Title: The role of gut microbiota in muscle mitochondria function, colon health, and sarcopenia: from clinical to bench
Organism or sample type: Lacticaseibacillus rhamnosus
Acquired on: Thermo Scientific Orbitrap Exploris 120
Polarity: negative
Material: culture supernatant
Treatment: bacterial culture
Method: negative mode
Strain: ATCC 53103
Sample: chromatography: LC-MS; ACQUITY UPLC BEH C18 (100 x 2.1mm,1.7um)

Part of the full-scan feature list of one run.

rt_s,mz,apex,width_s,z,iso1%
214,110.0,8.1e4,6,-,-
214,585.2,7.8e4,5,-,-
214,492.1,7.1e4,4,-,-
214,490.2,6.8e4,5,-,-
214,572.3,5.7e4,8,-,-
215,703.3,9.4e5,5,-,-
215,609.3,7.6e5,3,1,30
215,519.3,7.1e5,5,1,26
215,586.3,7.0e5,5,1,25
215,577.3,5.4e5,5,1,20
215,85.0,4.5e5,5,-,-
215,232.1,4.5e5,5,-,-
215,668.3,3.9e5,4,1,38
215,577.8,3.5e5,4,-,-
215,244.1,3.5e5,4,-,-
215,682.3,3.1e5,3,-,-
215,470.2,2.8e5,3,-,-
215,253.1,2.8e5,4,-,-
215,716.3,2.3e5,4,-,-
215,684.3,1.9e5,5,-,-
215,248.0,1.6e5,9,-,-
215,626.3,1.6e5,3,-,-
215,631.3,1.5e5,4,-,-
215,605.3,1.5e5,5,-,-
215,86.0,1.5e5,9,-,-
215,249.0,1.5e5,5,-,-
215,380.1,1.2e5,4,-,-
215,491.2,1.2e5,3,-,-
215,138.0,1.2e5,3,-,-
215,777.4,1.1e5,3,-,-
215,214.1,1.1e5,9,-,-
215,153.0,1.1e5,6,-,-
215,154.1,1.1e5,5,-,-
215,705.3,1.0e5,5,-,-
215,391.1,9.0e4,5,-,-
215,530.2,9.0e4,5,-,-
215,643.3,8.8e4,7,-,-
216,351.1,1.5e6,6,1,23
216,301.1,1.3e6,3,-,-
216,242.1,1.0e6,3,-,-
216,344.1,7.2e5,4,-,-
216,158.0,6.4e5,4,-,-
216,477.1,4.4e5,3,-,-
216,475.2,4.2e5,5,1,18
216,288.1,3.6e5,4,-,-
216,264.1,3.4e5,3,-,-
216,168.0,3.0e5,3,-,-
216,267.1,2.8e5,9,-,-
216,159.0,2.7e5,10,-,-
216,511.3,2.6e5,3,-,-
216,414.2,2.6e5,3,-,-
216,427.2,2.3e5,4,-,-
216,236.1,1.7e5,11,-,-
216,309.2,1.5e5,7,-,-
216,421.7,1.4e5,3,-,-
216,432.2,1.4e5,3,-,-
216,515.1,1.3e5,5,-,-
216,597.2,1.1e5,5,-,-
216,639.3,1.1e5,3,-,-
216,270.1,8.3e4,6,-,-
216,665.3,7.7e4,9,-,-
216,503.2,2.7e5,5,-,-
216,521.2,2.6e5,3,-,-
216,486.2,2.1e5,3,-,-
216,336.1,2.1e5,6,-,-
216,676.8,2.1e5,3,-,-
216,328.1,2.1e5,3,-,-
216,606.3,1.9e5,4,-,-
216,460.2,1.8e5,5,-,-
216,681.3,1.2e5,5,-,-
216,648.3,9.6e4,3,-,-
216,396.1,9.5e4,7,-,-
216,440.2,7.6e4,3,-,-
217,611.3,8.3e5,4,-,-
217,303.1,7.2e5,3,-,-
217,346.2,7.0e5,5,-,-
217,360.2,5.6e5,4,-,-
217,676.3,4.6e5,4,-,-
217,404.1,3.8e5,3,-,-
217,228.1,3.7e5,4,-,-
217,483.1,2.8e5,3,-,-
217,528.2,2.7e5,4,-,-
217,484.2,2.6e5,3,-,-
217,546.2,2.4e5,5,1,29
217,487.1,2.4e5,3,1,40
217,413.1,2.4e5,5,-,-
217,649.2,2.3e5,3,-,-
217,501.2,1.9e5,5,-,-
217,517.2,1.8e5,9,-,-
217,620.2,1.5e5,3,-,-
217,189.0,1.4e5,7,-,-
217,598.3,1.3e5,6,-,-
217,564.3,1.2e5,7,-,-
217,513.2,9.2e4,4,-,-
217,661.3,8.3e4,7,-,-
218,240.1,1.0e6,3,-,-
218,376.2,5.2e5,3,-,-
218,457.2,4.1e5,5,-,-
218,282.1,3.4e5,3,-,-
218,376.7,2.1e5,3,-,-
218,431.2,1.9e5,9,-,-
218,384.1,1.7e5,4,-,-
218,184.1,1.2e5,12,-,-
218,397.1,9.7e4,7,-,-
218,514.2,8.4e4,7,-,-
218,183.0,7.9e4,6,-,-
218,390.2,7.6e4,5,-,-
218,375.2,7.8e5,3,-,-
218,381.2,7.7e5,7,-,-
218,209.1,7.5e5,3,-,-
218,852.4,7.0e5,3,1,46
218,305.6,5.4e5,3,-,-
218,733.3,3.7e5,3,-,-
218,448.2,3.4e5,4,-,-
218,829.4,3.2e5,3,1,27
218,449.2,3.2e5,5,-,-
218,356.2,3.1e5,3,-,-
218,502.2,1.9e5,4,-,-
218,693.3,1.8e5,3,-,-
218,714.3,1.8e5,5,-,-
218,804.4,1.6e5,3,-,-
218,989.5,1.5e5,3,1,73
218,584.3,1.1e5,5,-,-
218,740.4,1.0e5,6,-,-
218,635.3,9.7e4,6,-,-
218,436.1,8.2e4,4,-,-
218,575.3,7.3e4,3,-,-
218,355.2,7.1e4,3,-,-
218,312.1,6.8e4,7,-,-
219,365.1,1.2e6,4,1,18
219,554.3,9.4e5,3,1,25
219,260.1,6.7e5,3,-,-
219,441.2,4.8e5,3,-,-
219,467.2,3.6e5,3,-,-
219,364.1,3.0e5,3,-,-
219,368.1,2.5e5,3,-,-
219,140.0,1.8e5,4,-,-
219,815.4,1.2e5,5,-,-
219,412.2,1.1e5,3,-,-
219,277.1,9.8e4,3,-,-
219,570.3,9.1e4,11,-,-
219,670.3,5.1e4,5,-,-
219,353.2,4.3e4,5,-,-
220,125.0,1.5e6,3,1,6
220,308.1,9.1e5,3,-,-
220,305.1,7.9e5,3,-,-
220,215.1,6.5e5,3,-,-
220,255.2,6.0e5,7,-,-
220,393.1,5.0e5,3,-,-
220,143.0,4.4e5,5,-,-
220,382.1,3.8e5,3,-,-
220,590.8,3.1e5,5,-,-
220,389.2,2.9e5,3,-,-
220,408.2,2.8e5,3,-,-
220,591.3,2.4e5,6,-,-
220,284.1,2.2e5,5,-,-
220,323.1,2.2e5,5,-,-
220,674.3,1.6e5,3,-,-
220,571.1,1.5e5,3,-,-
220,525.2,1.5e5,2,-,-
220,418.2,1.3e5,3,-,-
220,433.2,1.2e5,4,-,-
220,671.3,1.1e5,4,-,-
220,324.1,1.0e5,5,-,-
220,328.1,8.7e4,8,-,-
220,1046.5,8.0e4,3,-,-
220,349.1,6.8e4,7,-,-
220,641.1,5.4e4,11,-,-
220,689.3,5.2e4,9,-,-
220,655.3,4.2e4,7,-,-
220,136.0,4.1e4,7,-,-
220,302.1,1.3e6,5,-,-
220,316.1,1.3e6,3,-,-
220,225.1,1.2e6,3,-,-
220,231.1,1.1e6,3,-,-
220,337.1,1.1e6,4,-,-
220,113.0,9.5e5,3,-,-
220,373.2,7.0e5,4,-,-
220,87.0,6.8e5,7,-,-
220,186.0,6.6e5,4,-,-
220,217.1,6.6e5,7,-,-
220,470.2,6.4e5,3,-,-
220,361.1,5.6e5,4,1,24
220,258.1,5.6e5,3,-,-
220,710.3,5.2e5,4,1,30
220,115.0,4.5e5,3,-,-
220,283.1,4.1e5,3,-,-
220,296.1,3.7e5,3,-,-
220,274.1,3.3e5,5,-,-
220,285.1,3.0e5,3,-,-
220,289.1,2.8e5,3,-,-
220,505.3,2.6e5,4,1,27
220,592.3,2.5e5,3,1,17
220,265.1,2.3e5,3,-,-
220,377.2,2.3e5,4,-,-
220,603.3,2.2e5,3,-,-
220,135.0,2.1e5,2,-,-
220,677.3,2.0e5,4,1,38
220,610.2,2.0e5,3,-,-
220,315.2,2.0e5,4,-,-
